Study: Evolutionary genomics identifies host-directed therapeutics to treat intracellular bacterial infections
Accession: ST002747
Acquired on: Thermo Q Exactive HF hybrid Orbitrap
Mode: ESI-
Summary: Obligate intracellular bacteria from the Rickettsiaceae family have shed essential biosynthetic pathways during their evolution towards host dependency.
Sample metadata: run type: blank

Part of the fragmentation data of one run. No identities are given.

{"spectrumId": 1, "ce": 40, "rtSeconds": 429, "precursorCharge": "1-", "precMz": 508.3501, "peakList": [[59.013, 215], [61.987, 1000], [301.799, 263], [325.841, 167], [345.081, 182]]}

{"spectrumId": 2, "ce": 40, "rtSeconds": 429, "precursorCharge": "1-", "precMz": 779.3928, "peakList": [[61.987, 1000], [86.025, 63], [163.043, 58], [301.797, 104], [332.213, 60], [357.369, 63], [532.283, 81], [585.921, 65]]}

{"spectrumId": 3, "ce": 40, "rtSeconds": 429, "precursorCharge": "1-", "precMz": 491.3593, "peakList": [[59.947, 428], [166.888, 410], [195.979, 556], [201.852, 577], [224.237, 481], [301.782, 1000]]}

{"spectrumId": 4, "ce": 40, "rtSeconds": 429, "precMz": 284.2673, "peakList": [[61.179, 34], [69.380, 37], [75.228, 37], [84.834, 36], [123.769, 37], [134.574, 41], [151.324, 41], [183.765, 37], [185.073, 35], [191.892, 36], [284.268, 1000]]}

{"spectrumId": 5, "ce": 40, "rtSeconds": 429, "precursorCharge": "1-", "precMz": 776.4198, "peakList": [[59.013, 1000], [77.850, 60], [84.514, 60], [389.369, 64], [577.590, 70]]}

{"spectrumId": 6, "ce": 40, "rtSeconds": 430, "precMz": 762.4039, "peakList": [[61.987, 420], [131.983, 277], [193.009, 395], [301.795, 1000], [338.073, 359], [358.134, 325], [524.907, 280], [550.404, 312]]}

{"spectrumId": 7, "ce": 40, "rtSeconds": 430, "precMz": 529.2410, "peakList": [[56.999, 406], [85.101, 266], [109.928, 289], [117.864, 274], [267.270, 1000], [519.597, 314]]}

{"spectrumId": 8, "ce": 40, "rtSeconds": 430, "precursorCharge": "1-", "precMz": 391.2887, "peakList": [[59.013, 1000]]}

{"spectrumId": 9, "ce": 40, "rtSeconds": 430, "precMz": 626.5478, "peakList": [[61.987, 1000], [182.986, 71], [267.196, 70], [301.775, 99], [301.807, 87], [386.229, 78], [488.188, 70]]}

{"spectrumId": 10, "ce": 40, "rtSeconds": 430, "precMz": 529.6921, "peakList": [[119.160, 208], [130.922, 251], [267.270, 1000], [301.807, 438], [341.864, 250], [378.107, 230]]}

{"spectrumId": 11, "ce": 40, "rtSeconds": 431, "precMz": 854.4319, "peakList": [[61.987, 741], [121.150, 829], [128.873, 725], [275.724, 775], [301.779, 1000], [341.409, 690], [553.478, 728], [752.488, 731]]}

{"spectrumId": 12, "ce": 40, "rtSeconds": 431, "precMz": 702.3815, "peakList": [[61.987, 381], [75.947, 191], [105.996, 286], [176.047, 171], [301.777, 504], [395.388, 1000], [482.032, 196]]}

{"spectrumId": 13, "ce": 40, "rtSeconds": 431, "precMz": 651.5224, "peakList": [[59.013, 1000], [117.121, 231], [169.852, 250], [175.193, 245], [221.953, 266], [224.762, 251], [301.782, 876], [335.988, 221]]}

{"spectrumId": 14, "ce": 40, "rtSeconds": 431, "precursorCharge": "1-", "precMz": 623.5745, "peakList": [[59.013, 1000], [136.903, 141], [209.004, 130], [282.285, 132], [301.789, 251], [325.321, 152], [563.551, 273]]}

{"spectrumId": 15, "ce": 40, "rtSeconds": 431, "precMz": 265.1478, "peakList": [[50.612, 45], [96.959, 949], [148.297, 48], [157.564, 58], [174.443, 73], [185.788, 53], [265.148, 1000]]}

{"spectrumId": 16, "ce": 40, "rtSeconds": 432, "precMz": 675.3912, "peakList": [[61.987, 1000], [147.905, 144], [250.987, 136], [252.846, 129], [301.789, 241]]}

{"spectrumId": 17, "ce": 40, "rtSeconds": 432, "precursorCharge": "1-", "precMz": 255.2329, "peakList": [[154.946, 19], [255.233, 1000]]}

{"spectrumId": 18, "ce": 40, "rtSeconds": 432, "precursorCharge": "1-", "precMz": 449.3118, "peakList": [[114.865, 500], [301.790, 1000], [405.236, 505]]}

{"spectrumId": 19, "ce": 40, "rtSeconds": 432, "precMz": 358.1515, "peakList": [[53.955, 228], [54.999, 228], [59.013, 1000], [63.885, 243], [63.925, 267], [184.043, 826], [185.228, 264], [301.803, 295], [344.001, 268]]}

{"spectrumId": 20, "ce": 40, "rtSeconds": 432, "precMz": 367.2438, "peakList": [[134.011, 569], [136.088, 574], [210.972, 820], [301.784, 1000]]}

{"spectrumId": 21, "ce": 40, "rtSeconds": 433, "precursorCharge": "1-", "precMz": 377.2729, "peakList": [[108.078, 610], [301.769, 594], [301.805, 1000], [372.851, 504]]}

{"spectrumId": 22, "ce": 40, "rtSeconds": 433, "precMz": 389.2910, "peakList": [[59.013, 1000], [106.067, 323], [114.906, 283], [117.989, 291], [301.796, 561], [329.042, 324], [363.897, 334], [382.880, 410]]}

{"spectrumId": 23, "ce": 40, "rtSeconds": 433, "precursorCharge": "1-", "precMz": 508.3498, "peakList": [[61.987, 1000], [152.027, 146], [182.839, 128], [301.795, 310]]}

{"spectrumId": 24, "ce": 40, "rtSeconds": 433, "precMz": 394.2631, "peakList": [[61.987, 1000], [74.939, 200], [301.776, 311], [301.811, 289]]}

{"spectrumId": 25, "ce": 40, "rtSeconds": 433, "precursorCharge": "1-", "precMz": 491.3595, "peakList": [[55.260, 562], [59.781, 697], [74.433, 644], [89.541, 589], [127.609, 790], [301.803, 1000], [483.436, 745]]}

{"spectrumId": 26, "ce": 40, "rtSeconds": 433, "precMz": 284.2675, "peakList": [[93.959, 59], [112.552, 51], [126.650, 53], [127.788, 54], [129.966, 49], [149.420, 51], [235.602, 56], [247.347, 51], [284.267, 1000]]}

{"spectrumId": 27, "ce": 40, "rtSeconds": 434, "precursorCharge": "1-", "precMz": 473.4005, "peakList": [[61.987, 137], [83.886, 94], [88.051, 104], [99.026, 100], [166.909, 100], [178.187, 94], [185.943, 98], [227.084, 109], [301.776, 167], [301.808, 97], [395.250, 106], [473.400, 1000]]}

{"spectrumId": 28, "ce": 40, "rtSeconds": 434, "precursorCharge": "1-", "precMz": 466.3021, "peakList": [[61.987, 1000], [123.870, 461], [301.803, 559], [455.819, 444]]}

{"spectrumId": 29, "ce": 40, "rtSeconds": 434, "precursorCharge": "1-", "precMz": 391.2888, "peakList": [[59.013, 1000]]}

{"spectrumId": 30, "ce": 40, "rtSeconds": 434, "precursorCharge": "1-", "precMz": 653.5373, "peakList": [[59.013, 997], [63.066, 320], [84.056, 266], [200.891, 333], [218.016, 344], [290.088, 342], [301.777, 1000], [301.818, 555]]}
